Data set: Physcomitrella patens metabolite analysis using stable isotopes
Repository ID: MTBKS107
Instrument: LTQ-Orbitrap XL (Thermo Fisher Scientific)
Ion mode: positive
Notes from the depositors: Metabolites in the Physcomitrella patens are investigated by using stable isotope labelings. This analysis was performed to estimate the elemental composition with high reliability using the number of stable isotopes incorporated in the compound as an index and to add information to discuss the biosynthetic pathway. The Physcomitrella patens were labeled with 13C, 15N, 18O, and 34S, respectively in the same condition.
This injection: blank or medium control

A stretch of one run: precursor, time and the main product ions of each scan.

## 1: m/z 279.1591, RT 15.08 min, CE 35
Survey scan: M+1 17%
{"moz": [205.0203,149.0958,237.8761,201.1573,261.1395,167.0388,202.1529,234.8617,269.2988],
 "h": [100,35,28,21,14,14,5,4,3]}

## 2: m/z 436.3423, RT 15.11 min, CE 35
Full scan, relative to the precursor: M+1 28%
{"moz": [391.0522,390.3830],
 "h": [100,10]}

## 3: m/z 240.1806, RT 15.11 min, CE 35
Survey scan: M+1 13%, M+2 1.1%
{"moz": [195.1819,198.9292,222.0354],
 "h": [100,7,4]}

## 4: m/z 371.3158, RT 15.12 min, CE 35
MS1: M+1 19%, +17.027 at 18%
{"moz": [259.0316,129.0925,147.0911,240.8755,355.0722,353.0168,111.0616,330.0964,239.9666,325.1592],
 "h": [100,89,72,31,21,11,10,10,7,5]}

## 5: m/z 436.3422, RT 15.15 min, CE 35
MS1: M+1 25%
{"moz": [390.9803,390.3106],
 "h": [100,14]}

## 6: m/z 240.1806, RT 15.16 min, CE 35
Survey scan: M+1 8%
{"moz": [195.1023,199.0744],
 "h": [100,4]}

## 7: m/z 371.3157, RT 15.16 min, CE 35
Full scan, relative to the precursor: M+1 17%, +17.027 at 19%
{"moz": [259.0988,129.0504,147.0025,240.9590,355.1662,111.0065,311.3148,329.9304,326.2722,352.9027],
 "h": [100,54,51,28,24,10,10,10,7,5]}

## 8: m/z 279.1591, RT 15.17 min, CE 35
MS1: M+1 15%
{"moz": [205.0088,149.0324,237.8741,201.1432,167.0997,261.1554,233.0528,255.7495,219.1998,263.9962],
 "h": [100,33,32,30,17,15,6,5,5,3]}

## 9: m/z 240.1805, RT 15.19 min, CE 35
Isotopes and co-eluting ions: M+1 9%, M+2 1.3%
{"moz": [195.0986],
 "h": [100]}

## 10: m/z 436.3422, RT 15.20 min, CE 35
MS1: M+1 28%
{"moz": [391.1669],
 "h": [100]}

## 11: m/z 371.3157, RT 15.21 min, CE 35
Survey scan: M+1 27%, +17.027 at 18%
{"moz": [259.0557,129.0368,147.1448,355.1233,111.0309,241.0205,352.9866,329.3741,330.0063,324.8957],
 "h": [100,57,37,21,18,16,6,5,4,4]}

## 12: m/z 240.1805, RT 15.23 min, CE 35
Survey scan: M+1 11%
{"moz": [195.1102,196.1115],
 "h": [100,6]}

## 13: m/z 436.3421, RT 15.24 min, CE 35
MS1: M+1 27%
{"moz": [390.9479],
 "h": [100]}

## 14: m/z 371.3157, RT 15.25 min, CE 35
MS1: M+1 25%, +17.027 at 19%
{"moz": [258.9665,147.0531,129.0459,354.9908,240.7841,324.9288,352.8138,329.8908,329.0801,326.1860],
 "h": [100,55,54,40,30,9,8,8,7,7]}

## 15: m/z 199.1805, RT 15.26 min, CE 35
{"moz": [158.0312,100.0296,181.1482,127.0479,117.1039,153.1498,163.1796],
 "h": [100,30,24,7,7,5,3]}

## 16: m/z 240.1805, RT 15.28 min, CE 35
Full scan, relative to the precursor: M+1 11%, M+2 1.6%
{"moz": [195.1039,199.0695],
 "h": [100,4]}

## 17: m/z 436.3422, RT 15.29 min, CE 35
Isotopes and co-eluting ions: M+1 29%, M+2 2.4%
{"moz": [391.0333],
 "h": [100]}

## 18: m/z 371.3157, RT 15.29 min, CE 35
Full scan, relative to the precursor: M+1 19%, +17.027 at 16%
{"moz": [258.9869,147.0309,129.0689,355.1784,241.1003,353.1506,111.0275,329.8284,325.0087,311.1064],
 "h": [100,55,42,22,13,9,8,6,5,4]}

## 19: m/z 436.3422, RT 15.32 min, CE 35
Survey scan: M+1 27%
{"moz": [391.1388],
 "h": [100]}

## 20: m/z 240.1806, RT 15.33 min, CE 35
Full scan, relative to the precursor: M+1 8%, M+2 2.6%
{"moz": [195.1125,199.0368],
 "h": [100,8]}

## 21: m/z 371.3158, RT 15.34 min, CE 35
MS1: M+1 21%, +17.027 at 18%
{"moz": [258.9204,147.0201,240.7796,129.0687,355.0910,111.0304,329.7309,347.9462,325.9982,334.9959],
 "h": [100,48,44,41,27,9,7,5,4,4]}

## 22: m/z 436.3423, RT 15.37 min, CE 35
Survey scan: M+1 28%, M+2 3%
{"moz": [391.1164,390.3427],
 "h": [100,10]}

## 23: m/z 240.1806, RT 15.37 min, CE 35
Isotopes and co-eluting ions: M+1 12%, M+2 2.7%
{"moz": [195.1806,198.9927,222.1835,193.9543],
 "h": [100,13,6,4]}

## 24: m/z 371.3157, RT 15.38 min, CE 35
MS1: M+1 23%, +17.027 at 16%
{"moz": [258.9043,147.0271,128.9294,240.9008,355.1146,329.9388,353.0139,239.8246,111.0549,354.1377],
 "h": [100,50,43,41,25,10,8,7,5,5]}

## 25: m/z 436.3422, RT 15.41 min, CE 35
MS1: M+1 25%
{"moz": [391.0244,390.2639],
 "h": [100,14]}

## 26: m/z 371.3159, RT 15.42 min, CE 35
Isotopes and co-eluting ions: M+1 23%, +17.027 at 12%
{"moz": [258.9749,147.0573,129.1133,240.9211,355.1441,240.1710,111.0226,353.0560,329.9407,334.9577],
 "h": [100,57,53,50,43,16,13,12,9,7]}

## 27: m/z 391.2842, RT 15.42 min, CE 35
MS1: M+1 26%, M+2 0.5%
{"moz": [149.0789,150.0113,167.1024,280.0405,279.0472,347.1472,351.1270,372.1062,355.9045,374.0067],
 "h": [100,56,39,26,22,12,7,5,5,5]}

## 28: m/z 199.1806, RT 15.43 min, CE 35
{"moz": [158.0911,100.1125,181.1389,117.1492,157.1711,163.2029,153.1215,184.0770,72.0131,110.9988],
 "h": [100,40,32,13,7,5,5,4,4,4]}

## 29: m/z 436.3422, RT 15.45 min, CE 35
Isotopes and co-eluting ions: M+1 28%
{"moz": [390.9956,390.1330,417.8750],
 "h": [100,6,3]}

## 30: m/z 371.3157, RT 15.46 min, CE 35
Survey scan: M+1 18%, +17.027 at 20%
{"moz": [259.0003,129.1075,147.0714,241.0579,355.1364,352.8926,111.0463,329.9107,240.2427,325.0414],
 "h": [100,45,43,27,19,10,8,7,6,4]}

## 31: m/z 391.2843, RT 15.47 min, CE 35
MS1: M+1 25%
{"moz": [149.0138,150.1543,167.0196,280.0370,279.0945,261.2058,260.1923,350.8985,347.0092,261.8985],
 "h": [100,48,37,36,23,19,14,13,10,7]}

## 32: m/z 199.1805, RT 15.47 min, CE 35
{"moz": [157.9941,74.0462,100.1189,181.1809,163.0552,117.1182,157.0466,153.1153,72.0593],
 "h": [100,89,29,25,11,7,6,3,3]}

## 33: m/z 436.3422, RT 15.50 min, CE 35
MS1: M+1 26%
{"moz": [391.1396,390.4559],
 "h": [100,21]}

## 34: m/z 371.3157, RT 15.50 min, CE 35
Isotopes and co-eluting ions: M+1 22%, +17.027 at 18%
{"moz": [259.0258,147.0658,129.0723,241.1235,355.0746,353.0085,329.9227,110.9701,325.0850,326.0668],
 "h": [100,64,54,26,21,18,9,8,6,5]}

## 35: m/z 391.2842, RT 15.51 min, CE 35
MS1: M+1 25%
{"moz": [149.0104,150.0468,279.9921,261.2232,167.0592,278.8082,350.8941,168.1685,347.2637,262.0706],
 "h": [100,71,34,28,25,25,18,17,10,8]}

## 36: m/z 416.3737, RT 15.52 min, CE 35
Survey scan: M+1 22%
{"moz": [371.1903,370.2552,374.8979,397.8765,394.1949,242.0296,297.0509,373.8935,372.4308,399.3300],
 "h": [100,40,27,16,13,8,7,7,7,6]}

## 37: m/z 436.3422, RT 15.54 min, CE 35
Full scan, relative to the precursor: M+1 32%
{"moz": [391.2235],
 "h": [100]}

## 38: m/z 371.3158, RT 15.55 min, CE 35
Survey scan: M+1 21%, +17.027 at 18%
{"moz": [259.0015,147.0251,128.9887,241.0129,355.1010,353.0599,329.8962,334.9135,111.1276,365.0558],
 "h": [100,73,54,28,18,13,12,7,7,5]}

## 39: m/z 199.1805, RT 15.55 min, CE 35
{"moz": [157.9239,100.0295,181.0454,117.0412,153.0514,72.0916,163.0363],
 "h": [100,34,26,5,4,4,3]}

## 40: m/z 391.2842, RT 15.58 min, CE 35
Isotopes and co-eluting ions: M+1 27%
{"moz": [149.0570,278.9312,167.0263,260.1172,260.9419],
 "h": [100,44,24,11,11]}

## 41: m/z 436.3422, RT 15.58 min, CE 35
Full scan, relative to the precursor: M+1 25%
{"moz": [391.0719,390.3336],
 "h": [100,11]}

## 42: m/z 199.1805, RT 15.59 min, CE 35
{"moz": [158.0550,100.0862,181.0621,117.0681,163.1212,153.1785],
 "h": [100,23,22,8,5,4]}

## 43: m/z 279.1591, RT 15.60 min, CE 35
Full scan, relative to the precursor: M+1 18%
{"moz": [204.9839,149.0939,237.8949,167.0196,201.1411,261.0139,204.2502,201.9283,243.1361,232.9919],
 "h": [100,34,23,19,17,15,10,5,5,4]}

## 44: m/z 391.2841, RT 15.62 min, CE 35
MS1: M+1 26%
{"moz": [149.0548,278.9726,166.9511,260.0394,260.7372,149.9973,280.1503],
 "h": [100,39,23,11,10,4,3]}

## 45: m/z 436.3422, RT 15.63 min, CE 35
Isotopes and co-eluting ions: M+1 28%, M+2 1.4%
{"moz": [390.9743,390.3180],
 "h": [100,13]}

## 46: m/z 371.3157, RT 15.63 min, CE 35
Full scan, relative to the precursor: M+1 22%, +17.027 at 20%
{"moz": [259.1007,147.0909,128.9919,355.1480,240.8783,329.9042,111.1239,326.1080,352.7405,240.1721],
 "h": [100,79,62,52,26,13,10,10,8,7]}

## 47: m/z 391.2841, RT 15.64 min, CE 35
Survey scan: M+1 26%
{"moz": [149.0371,150.0392,279.8593,166.9591,261.1247,278.8930,347.0186,167.9455,352.1037,261.8639],
 "h": [100,41,25,22,15,14,14,11,9,6]}

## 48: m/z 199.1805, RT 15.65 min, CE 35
{"moz": [158.0767,74.0212,100.0804,181.1026,117.1004,163.0935,126.9787],
 "h": [100,82,33,24,8,6,4]}

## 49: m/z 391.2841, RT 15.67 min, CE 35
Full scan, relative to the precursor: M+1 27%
{"moz": [149.0279,278.9131,167.0065,259.8404,150.1136,279.9847],
 "h": [100,38,28,9,4,3]}

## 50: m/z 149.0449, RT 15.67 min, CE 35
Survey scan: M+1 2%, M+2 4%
{"moz": [133.0111],
 "h": [100]}

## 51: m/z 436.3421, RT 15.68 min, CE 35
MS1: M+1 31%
{"moz": [390.9623],
 "h": [100]}

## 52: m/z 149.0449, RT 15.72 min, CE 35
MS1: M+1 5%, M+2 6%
{"moz": [133.0297,120.9998],
 "h": [100,3]}

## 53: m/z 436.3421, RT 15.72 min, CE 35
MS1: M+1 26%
{"moz": [391.0959,390.4032],
 "h": [100,16]}

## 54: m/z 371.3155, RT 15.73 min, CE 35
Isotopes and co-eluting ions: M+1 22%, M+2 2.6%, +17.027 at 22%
{"moz": [259.0638,129.0192,146.9935,240.9186,355.0322,329.8702,353.1460,111.0711,325.0459,334.7505],
 "h": [100,65,47,47,36,25,18,16,8,5]}

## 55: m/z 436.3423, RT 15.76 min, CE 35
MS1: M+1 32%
{"moz": [391.1049,390.4435],
 "h": [100,16]}

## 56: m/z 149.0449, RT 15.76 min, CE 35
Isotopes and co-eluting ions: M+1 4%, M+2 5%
{"moz": [132.9682,121.1639],
 "h": [100,5]}

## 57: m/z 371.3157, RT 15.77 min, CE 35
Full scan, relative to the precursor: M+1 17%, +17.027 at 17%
{"moz": [259.1558,147.0671,240.7975,355.0754,128.9922,258.3028,352.8684,325.1480,110.9574,329.4014],
 "h": [100,58,48,39,38,23,14,13,10,8]}

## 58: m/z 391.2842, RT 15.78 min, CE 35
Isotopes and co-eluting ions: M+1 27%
{"moz": [149.0289,150.1882,279.9387,278.9824,168.1086,167.2110,260.7473,350.9036,346.9950,370.7345],
 "h": [100,39,33,24,15,14,8,7,6,5]}

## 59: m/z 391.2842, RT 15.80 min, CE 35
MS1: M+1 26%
{"moz": [149.0163,279.0056,167.0442,260.7210,260.0797,278.2656,150.1673,280.0799,373.0284],
 "h": [100,34,20,12,8,5,5,4,3]}

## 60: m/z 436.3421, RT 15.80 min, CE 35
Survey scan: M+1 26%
{"moz": [390.9147],
 "h": [100]}

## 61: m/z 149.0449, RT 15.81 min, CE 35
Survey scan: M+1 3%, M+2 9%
{"moz": [132.9806,131.1740,107.1473],
 "h": [100,3,3]}

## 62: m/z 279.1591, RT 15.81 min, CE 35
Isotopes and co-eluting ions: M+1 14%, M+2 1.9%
{"moz": [204.9413,149.0783,201.0782,260.9100,167.0630,238.0639,251.2253,263.8900],
 "h": [100,30,17,16,10,7,3,3]}

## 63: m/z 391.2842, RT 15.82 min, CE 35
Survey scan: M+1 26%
{"moz": [149.0620,280.0771,150.1362,278.8607,260.9313,167.0726,347.0768,350.8636,168.0614,374.0826],
 "h": [100,56,47,29,24,21,18,17,12,7]}

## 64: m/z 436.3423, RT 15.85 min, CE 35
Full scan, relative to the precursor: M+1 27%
{"moz": [390.9911,390.2304],
 "h": [100,8]}

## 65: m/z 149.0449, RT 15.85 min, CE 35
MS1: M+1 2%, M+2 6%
{"moz": [133.0045,121.1236],
 "h": [100,5]}

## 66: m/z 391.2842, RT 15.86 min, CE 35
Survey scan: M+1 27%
{"moz": [149.0133,150.1229,280.0007,347.1356,279.0343,167.1078,260.7984,168.0885,350.8749,374.2353],
 "h": [100,55,32,25,24,23,16,14,12,6]}

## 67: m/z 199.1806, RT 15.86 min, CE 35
{"moz": [158.0749,74.0045,100.0208,181.0799,117.1066,155.0988,126.9012,163.1866],
 "h": [100,81,27,25,4,4,4,3]}

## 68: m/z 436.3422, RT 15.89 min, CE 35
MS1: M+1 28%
{"moz": [390.9935,390.3329,417.7425],
 "h": [100,9,3]}

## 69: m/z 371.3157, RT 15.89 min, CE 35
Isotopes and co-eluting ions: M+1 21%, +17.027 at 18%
{"moz": [258.9934,147.1002,129.1020,355.1223,240.7934,352.9297,110.9966,329.8757,335.1085,326.0471],
 "h": [100,42,37,27,18,9,7,5,4,4]}

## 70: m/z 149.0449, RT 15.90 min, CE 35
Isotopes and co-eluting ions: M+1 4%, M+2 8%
{"moz": [133.1014,121.1218],
 "h": [100,7]}

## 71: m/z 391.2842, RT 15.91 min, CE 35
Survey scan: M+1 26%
{"moz": [149.0909,167.0521,150.1570,278.9674,279.9387,347.0145,374.0054,168.0316,260.8446,383.2768],
 "h": [100,35,33,26,21,15,13,12,11,8]}

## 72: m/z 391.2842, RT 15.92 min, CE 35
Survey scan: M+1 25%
{"moz": [149.0791,278.9037,166.9466,260.1844,260.8832,150.1158],
 "h": [100,42,23,12,8,4]}

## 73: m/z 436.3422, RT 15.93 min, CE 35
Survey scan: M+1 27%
{"moz": [390.9893],
 "h": [100]}

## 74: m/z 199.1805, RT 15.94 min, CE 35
{"moz": [158.0522,100.1045,181.1413,163.0762,153.0997,72.0239],
 "h": [100,29,23,5,3,3]}

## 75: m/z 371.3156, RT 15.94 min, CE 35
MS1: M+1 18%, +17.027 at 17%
{"moz": [259.1369,129.0281,147.0475,240.9370,355.0575,352.9007,329.8871,111.0954,326.0653,240.2197],
 "h": [100,70,67,44,44,21,16,12,8,6]}

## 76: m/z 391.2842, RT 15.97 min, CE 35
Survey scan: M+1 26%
{"moz": [149.0836,278.9308,167.0669,259.9868,150.0238,279.9960,278.3069],
 "h": [100,38,21,8,4,4,4]}

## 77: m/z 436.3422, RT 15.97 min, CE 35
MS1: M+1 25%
{"moz": [390.9806],
 "h": [100]}

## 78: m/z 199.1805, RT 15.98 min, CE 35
{"moz": [157.9529,74.0410,181.0741,153.0417,117.1051],
 "h": [100,64,21,6,6]}

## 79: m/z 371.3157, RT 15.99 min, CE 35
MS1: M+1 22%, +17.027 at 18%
{"moz": [259.1305,129.0904,146.9628,355.1006,111.0248,352.9102,329.7880,330.6785,325.1257,240.0886],
 "h": [100,61,58,33,19,9,8,6,6,4]}

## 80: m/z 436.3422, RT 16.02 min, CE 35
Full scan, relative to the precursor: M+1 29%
{"moz": [390.9648],
 "h": [100]}

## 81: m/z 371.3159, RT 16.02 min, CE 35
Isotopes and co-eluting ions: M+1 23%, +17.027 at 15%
{"moz": [259.0645,147.0600,129.0699,240.8116,355.0905,111.1048,329.7841,325.0971,353.0174,334.8771],
 "h": [100,51,51,34,25,14,9,9,8,7]}

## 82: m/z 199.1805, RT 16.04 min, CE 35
{"moz": [158.0428,74.0175,181.0486,163.1410,117.1368,154.9554,153.0808,127.0373,170.9446],
 "h": [100,80,19,7,5,4,4,4,3]}

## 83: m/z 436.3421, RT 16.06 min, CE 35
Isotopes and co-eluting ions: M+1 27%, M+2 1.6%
{"moz": [390.9239],
 "h": [100]}

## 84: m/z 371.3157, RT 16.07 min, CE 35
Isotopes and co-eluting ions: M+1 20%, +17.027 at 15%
{"moz": [258.9680,147.0241,129.0203,355.0672,241.0590,111.0441,352.8626,354.0132,240.2162,325.1173],
 "h": [100,47,40,26,24,14,9,8,6,5]}

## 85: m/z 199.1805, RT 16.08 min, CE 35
{"moz": [158.0678,74.0929,181.1557,117.0945,163.1660,153.1910,111.0544],
 "h": [100,93,33,9,6,4,4]}

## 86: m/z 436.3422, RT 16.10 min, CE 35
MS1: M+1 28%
{"moz": [390.9428],
 "h": [100]}

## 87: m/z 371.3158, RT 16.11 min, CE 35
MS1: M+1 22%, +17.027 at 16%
{"moz": [259.1773,147.0753,128.9829,240.7874,355.1855,111.1332,325.6948,353.1965,329.8250,311.0492],
 "h": [100,70,53,46,44,17,15,11,8,6]}

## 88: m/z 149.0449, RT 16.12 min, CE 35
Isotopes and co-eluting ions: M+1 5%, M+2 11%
{"moz": [133.0113,121.0751,131.0561],
 "h": [100,10,5]}

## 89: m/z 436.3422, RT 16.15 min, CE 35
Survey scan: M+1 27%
{"moz": [390.9444],
 "h": [100]}

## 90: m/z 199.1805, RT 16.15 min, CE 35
{"moz": [158.0639,74.0537,100.0419,181.1708,163.1219,117.1379,127.0513,141.1727],
 "h": [100,77,29,24,7,6,4,4]}

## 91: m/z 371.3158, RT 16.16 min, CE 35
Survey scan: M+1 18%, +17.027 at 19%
{"moz": [259.0830,129.0898,146.9892,355.0349,353.0985,111.0997,329.9907,324.8132,354.3498,321.0993],
 "h": [100,58,50,23,11,10,7,5,4,4]}

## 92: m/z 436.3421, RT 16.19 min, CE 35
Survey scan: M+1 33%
{"moz": [390.9419,417.9848],
 "h": [100,3]}

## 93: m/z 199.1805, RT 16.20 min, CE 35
{"moz": [158.0489,74.0605,181.1656,100.0636,163.0339,126.9999,153.0463],
 "h": [100,76,25,25,6,5,3]}

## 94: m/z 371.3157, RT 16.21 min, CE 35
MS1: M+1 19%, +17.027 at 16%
{"moz": [258.9378,129.1039,147.0249,355.1158,329.8066,240.8886,353.1191,110.9631,239.9877,325.0845],
 "h": [100,57,46,33,20,18,15,6,5,4]}

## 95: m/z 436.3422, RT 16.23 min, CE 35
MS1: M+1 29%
{"moz": [391.0079],
 "h": [100]}

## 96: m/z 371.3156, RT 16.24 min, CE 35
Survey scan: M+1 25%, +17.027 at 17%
{"moz": [259.0886,129.0966,147.0333,354.9581,353.2154,329.8804,111.1259,334.9417],
 "h": [100,65,65,27,13,13,10,6]}

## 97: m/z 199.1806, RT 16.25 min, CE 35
{"moz": [157.9717,74.0447,181.0604,100.0836,126.9494,163.1897,183.9991,153.1752,190.0118,71.9647],
 "h": [100,74,28,21,4,4,4,4,4,4]}

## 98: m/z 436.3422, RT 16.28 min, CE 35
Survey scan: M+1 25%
{"moz": [390.9552],
 "h": [100]}

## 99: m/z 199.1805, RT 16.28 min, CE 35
{"moz": [158.0355,181.0742,100.0835,117.0739,163.1790,153.0280],
 "h": [100,31,27,9,6,4]}

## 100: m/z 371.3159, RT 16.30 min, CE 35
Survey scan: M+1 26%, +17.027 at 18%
{"moz": [258.9626,147.0526,129.0269,355.0816,240.8145,111.0574,353.1046,325.0718,330.0007,356.9447],
 "h": [100,58,48,32,27,9,7,6,5,4]}

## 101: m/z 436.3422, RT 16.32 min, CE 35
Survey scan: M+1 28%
{"moz": [391.0730,390.4135],
 "h": [100,9]}

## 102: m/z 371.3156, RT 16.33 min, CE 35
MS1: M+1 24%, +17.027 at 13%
{"moz": [259.0109,129.0317,147.0497,355.0910,240.7667,329.9747,111.1250,362.3333,265.2698],
 "h": [100,56,54,40,24,7,7,4,4]}

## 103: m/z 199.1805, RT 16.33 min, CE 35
{"moz": [158.0168,74.0549,100.0386,180.9712,163.1550,111.0921,153.0504,127.0325],
 "h": [100,70,28,18,6,4,4,3]}

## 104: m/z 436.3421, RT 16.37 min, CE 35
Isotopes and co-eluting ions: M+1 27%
{"moz": [391.1812],
 "h": [100]}

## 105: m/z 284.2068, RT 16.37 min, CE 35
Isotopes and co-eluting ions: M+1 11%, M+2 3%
{"moz": [239.1960],
 "h": [100]}

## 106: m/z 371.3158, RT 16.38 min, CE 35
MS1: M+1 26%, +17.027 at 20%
{"moz": [259.0825,129.0622,147.1500,355.1721,330.0034,111.0497,352.9781,312.3817],
 "h": [100,56,48,28,15,13,13,3]}

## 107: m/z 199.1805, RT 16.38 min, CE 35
{"moz": [158.0237,99.9957,181.1262,163.0694,127.0813],
 "h": [100,28,27,5,3]}

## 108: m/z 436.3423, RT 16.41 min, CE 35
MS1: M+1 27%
{"moz": [390.9200],
 "h": [100]}

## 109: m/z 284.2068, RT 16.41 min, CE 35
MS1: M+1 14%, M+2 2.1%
{"moz": [239.1526,266.1445],
 "h": [100,3]}

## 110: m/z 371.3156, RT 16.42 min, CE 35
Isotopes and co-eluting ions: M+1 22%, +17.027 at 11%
{"moz": [259.1868,129.0396,147.0204,240.8356,355.0569,326.3223,240.0927,352.6526,329.7235,323.7653],
 "h": [100,65,63,55,35,11,11,10,9,5]}

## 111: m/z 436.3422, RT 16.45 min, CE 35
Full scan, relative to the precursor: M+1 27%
{"moz": [391.1357,390.3830],
 "h": [100,14]}

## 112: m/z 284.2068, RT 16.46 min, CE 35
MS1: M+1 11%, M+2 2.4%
{"moz": [239.1574],
 "h": [100]}

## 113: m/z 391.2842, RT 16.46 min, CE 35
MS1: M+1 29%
{"moz": [149.0419,150.1277,279.9537,279.0918,167.9510,347.1857,356.0901,167.1117,373.9410,350.9634],
 "h": [100,43,33,21,19,16,15,14,10,7]}

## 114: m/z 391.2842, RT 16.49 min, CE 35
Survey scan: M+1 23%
{"moz": [149.0291,278.8745,166.9740,259.9198],
 "h": [100,37,20,8]}

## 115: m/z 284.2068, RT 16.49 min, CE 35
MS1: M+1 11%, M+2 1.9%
{"moz": [239.1432],
 "h": [100]}

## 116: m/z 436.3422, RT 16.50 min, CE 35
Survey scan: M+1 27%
{"moz": [391.1556],
 "h": [100]}

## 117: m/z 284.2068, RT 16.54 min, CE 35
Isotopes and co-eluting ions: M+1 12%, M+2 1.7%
{"moz": [239.1512,266.1393],
 "h": [100,3]}

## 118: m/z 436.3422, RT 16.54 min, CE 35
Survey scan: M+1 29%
{"moz": [390.9273],
 "h": [100]}
